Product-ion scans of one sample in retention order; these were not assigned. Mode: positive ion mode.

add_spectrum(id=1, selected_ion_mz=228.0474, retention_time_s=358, data=[(105.035, 124), (121.105, 66), (149.045, 78), (149.068, 91), (163.147, 69), (165.015, 54), (172.085, 52), (185.095, 36), (210.144, 44), (211.032, 94), (211.096, 202), (228.044, 999)])

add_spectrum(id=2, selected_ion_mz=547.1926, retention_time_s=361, data=[(221.106, 24), (233.069, 143), (234.029, 25), (234.082, 35), (237.143, 23), (261.107, 33), (298.324, 15), (336.964, 17), (337.107, 999), (337.188, 10), (337.363, 14), (337.714, 11), (338.106, 138), (338.170, 10), (339.057, 11), (339.110, 37), (363.884, 16), (365.136, 30), (507.285, 15), (526.995, 15), (545.305, 26), (545.535, 21)])

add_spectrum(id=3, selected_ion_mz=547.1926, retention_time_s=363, data=[(116.958, 17), (141.037, 13), (230.233, 11), (233.078, 195), (234.080, 17), (243.115, 13), (337.041, 58), (337.104, 999), (338.075, 41), (338.108, 188), (339.093, 17), (339.119, 15), (365.129, 18), (366.125, 12), (389.079, 10), (399.066, 12), (413.086, 12), (416.140, 12)])

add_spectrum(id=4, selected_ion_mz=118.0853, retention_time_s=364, data=[(77.038, 72), (118.089, 999)])

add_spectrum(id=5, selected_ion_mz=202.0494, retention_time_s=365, data=[(109.101, 136), (161.102, 82), (177.958, 124), (202.047, 999)])

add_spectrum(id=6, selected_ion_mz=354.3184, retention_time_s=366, data=[(99.064, 202), (130.034, 33), (210.892, 28), (230.103, 133), (232.097, 64), (257.171, 51), (257.210, 161), (295.260, 115), (307.142, 115), (313.237, 141), (313.256, 102), (313.291, 146), (314.296, 143), (325.169, 90), (331.258, 77), (331.299, 899), (332.143, 118), (332.293, 149), (333.283, 133), (333.317, 133), (337.220, 164), (339.204, 118), (352.176, 82), (352.369, 149), (354.315, 999)])

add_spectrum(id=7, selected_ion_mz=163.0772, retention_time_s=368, data=[(105.012, 128), (105.035, 415), (119.088, 72), (163.076, 999)])

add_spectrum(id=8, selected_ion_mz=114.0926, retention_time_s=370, data=[(113.960, 211), (114.093, 999)])

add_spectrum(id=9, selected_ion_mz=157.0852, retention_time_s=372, data=[(94.071, 121), (138.107, 98), (157.082, 999)])

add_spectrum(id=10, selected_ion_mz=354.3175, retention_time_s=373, data=[(100.072, 112), (101.046, 206), (113.057, 138), (120.047, 127), (123.119, 159), (131.094, 45), (149.095, 99), (222.050, 69), (227.054, 122), (230.141, 71), (233.081, 84), (253.267, 88), (265.237, 58), (276.159, 88), (285.091, 67), (287.238, 122), (291.764, 39), (313.263, 105), (313.296, 245), (316.926, 110), (331.260, 178), (331.296, 999), (332.288, 223), (334.782, 26), (336.127, 90), (336.183, 67), (337.249, 110), (350.320, 32)])

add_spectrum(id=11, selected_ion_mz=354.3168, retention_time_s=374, data=[(85.055, 30), (99.037, 135), (100.112, 43), (113.038, 146), (117.069, 41), (127.096, 69), (131.075, 90), (147.082, 103), (230.144, 92), (237.032, 28), (252.205, 81), (261.225, 92), (289.258, 86), (297.298, 118), (307.227, 116), (313.286, 279), (314.278, 137), (314.717, 47), (316.947, 79), (321.273, 71), (329.283, 51), (331.112, 81), (331.187, 75), (331.234, 118), (331.299, 999), (332.311, 521), (333.288, 191), (349.277, 47), (349.301, 77), (352.356, 111), (354.321, 765)])

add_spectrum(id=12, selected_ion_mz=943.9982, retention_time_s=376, data=[(129.068, 217), (196.860, 168), (206.906, 214), (308.765, 76), (328.175, 53), (333.177, 177), (337.115, 177), (365.083, 118), (365.141, 151), (425.195, 62), (441.972, 59), (454.292, 82), (465.049, 95), (499.262, 168), (507.312, 125), (600.528, 164), (615.021, 36), (651.053, 92), (679.447, 112), (684.714, 92), (927.482, 112), (928.454, 82), (944.009, 999)])

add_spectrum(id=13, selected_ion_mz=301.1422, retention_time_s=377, data=[(129.096, 999), (239.226, 848), (245.084, 314), (253.034, 383), (261.043, 337), (282.283, 511), (284.170, 348), (297.870, 348), (299.239, 778)])

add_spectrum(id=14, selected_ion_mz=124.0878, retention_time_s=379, data=[(97.107, 251), (124.087, 999)])

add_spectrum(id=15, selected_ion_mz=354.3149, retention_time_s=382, data=[(95.013, 64), (111.116, 280), (131.089, 259), (135.073, 174), (142.844, 138), (143.084, 74), (147.082, 138), (175.181, 234), (223.098, 149), (251.085, 230), (313.288, 142), (314.276, 170), (314.303, 159), (331.304, 999), (332.304, 641), (349.320, 106), (354.318, 910)])

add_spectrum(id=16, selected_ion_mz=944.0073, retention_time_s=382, data=[(268.000, 588), (284.873, 506), (332.976, 588), (337.106, 999), (338.201, 958), (344.177, 930), (345.131, 534), (364.964, 424), (365.132, 301), (375.113, 793), (395.067, 410), (437.112, 410), (445.220, 287), (542.819, 287), (567.902, 438), (599.019, 246), (617.855, 547), (651.105, 534), (656.353, 260), (662.558, 410), (662.836, 342), (673.104, 862), (727.694, 520), (733.248, 178), (737.021, 246), (775.107, 397)])

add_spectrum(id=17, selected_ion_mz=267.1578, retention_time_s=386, data=[(98.108, 999), (138.122, 400), (162.929, 244), (205.188, 888), (249.142, 977), (265.247, 732)])

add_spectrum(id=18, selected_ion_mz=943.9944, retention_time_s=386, data=[(117.071, 127), (124.990, 83), (180.105, 196), (193.070, 196), (219.087, 172), (233.149, 131), (272.109, 114), (299.159, 217), (337.106, 210), (365.119, 131), (367.742, 79), (373.037, 134), (395.256, 38), (413.109, 100), (431.248, 131), (437.060, 103), (439.025, 79), (452.906, 55), (474.217, 83), (489.198, 131), (494.199, 55), (499.213, 110), (544.605, 138), (569.784, 176), (596.181, 62), (597.346, 155), (632.850, 152), (664.124, 138), (711.166, 110), (716.424, 83), (781.072, 79), (784.949, 169), (906.275, 127), (926.073, 62), (927.420, 45), (943.995, 999)])

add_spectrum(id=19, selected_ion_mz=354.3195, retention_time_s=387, data=[(82.929, 70), (99.117, 64), (117.046, 78), (124.917, 69), (127.086, 81), (131.073, 54), (131.094, 130), (135.051, 69), (135.071, 64), (135.087, 88), (161.110, 83), (163.074, 110), (163.115, 82), (195.105, 56), (201.875, 28), (213.117, 91), (222.026, 78), (222.054, 69), (223.171, 44), (238.204, 60), (251.228, 64), (267.199, 92), (287.240, 59), (295.205, 54), (301.247, 53), (313.283, 403), (314.308, 37), (331.254, 176), (331.303, 977), (331.350, 67), (332.275, 177), (332.297, 168), (333.311, 126), (349.313, 95), (352.221, 86), (354.320, 999)])

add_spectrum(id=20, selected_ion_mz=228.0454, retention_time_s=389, data=[(127.075, 109), (149.055, 210), (169.050, 46), (204.258, 34), (208.042, 154), (211.081, 120), (228.042, 999)])

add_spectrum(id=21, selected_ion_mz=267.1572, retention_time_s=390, data=[(155.115, 178), (248.248, 199), (249.151, 220), (267.155, 999)])

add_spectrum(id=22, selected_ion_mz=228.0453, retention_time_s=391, data=[(102.092, 126), (121.092, 112), (149.069, 94), (165.012, 30), (182.942, 31), (204.969, 73), (209.191, 56), (211.078, 89), (222.924, 131), (228.046, 999)])

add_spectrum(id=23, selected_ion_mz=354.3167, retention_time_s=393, data=[(95.020, 394), (97.045, 185), (99.062, 596), (101.040, 182), (117.074, 261), (121.065, 50), (127.147, 232), (131.087, 189), (162.054, 60), (177.081, 66), (220.774, 63), (221.061, 96), (221.200, 132), (249.170, 136), (251.285, 106), (253.256, 146), (290.730, 86), (294.269, 192), (296.337, 261), (313.203, 152), (313.297, 539), (314.287, 119), (315.059, 109), (325.178, 152), (330.991, 119), (331.204, 251), (331.255, 255), (331.298, 999), (332.307, 215), (334.159, 169), (349.127, 79), (349.316, 179), (352.355, 159)])

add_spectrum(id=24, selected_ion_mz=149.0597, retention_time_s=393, data=[(105.034, 408), (149.061, 999)])

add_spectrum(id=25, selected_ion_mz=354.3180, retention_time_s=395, data=[(95.077, 215), (103.060, 149), (117.064, 160), (121.065, 146), (127.091, 160), (145.108, 219), (148.084, 236), (179.139, 62), (213.159, 170), (222.045, 201), (234.079, 177), (237.142, 166), (245.231, 121), (250.155, 166), (251.264, 156), (257.226, 149), (267.256, 139), (273.219, 73), (295.146, 142), (313.052, 139), (313.291, 395), (331.302, 958), (331.667, 66), (332.272, 114), (332.300, 500), (333.275, 104), (333.320, 146), (337.204, 166), (337.820, 55), (349.274, 121), (349.317, 205), (350.254, 69), (350.303, 139), (352.217, 191), (354.313, 999)])

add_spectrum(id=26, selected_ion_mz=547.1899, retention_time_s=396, data=[(188.081, 22), (198.869, 17), (233.017, 15), (233.072, 118), (261.123, 15), (294.125, 27), (307.152, 19), (308.145, 22), (336.766, 17), (337.002, 16), (337.106, 999), (338.027, 13), (338.106, 215), (339.070, 35), (339.188, 22), (344.357, 12), (348.089, 24), (350.157, 18), (352.949, 12), (365.139, 15), (373.224, 21), (480.961, 12), (509.093, 26)])

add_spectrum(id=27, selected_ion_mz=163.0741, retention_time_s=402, data=[(105.020, 245), (105.034, 204), (106.037, 121), (163.078, 999)])

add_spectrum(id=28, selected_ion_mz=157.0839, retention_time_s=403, data=[(114.113, 241), (157.082, 999)])

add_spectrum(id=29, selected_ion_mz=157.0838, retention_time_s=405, data=[(132.983, 101), (153.959, 114), (157.083, 999)])

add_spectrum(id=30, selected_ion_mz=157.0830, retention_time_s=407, data=[(115.055, 203), (115.947, 212), (153.114, 141), (157.085, 999)])

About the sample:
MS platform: maXis
Run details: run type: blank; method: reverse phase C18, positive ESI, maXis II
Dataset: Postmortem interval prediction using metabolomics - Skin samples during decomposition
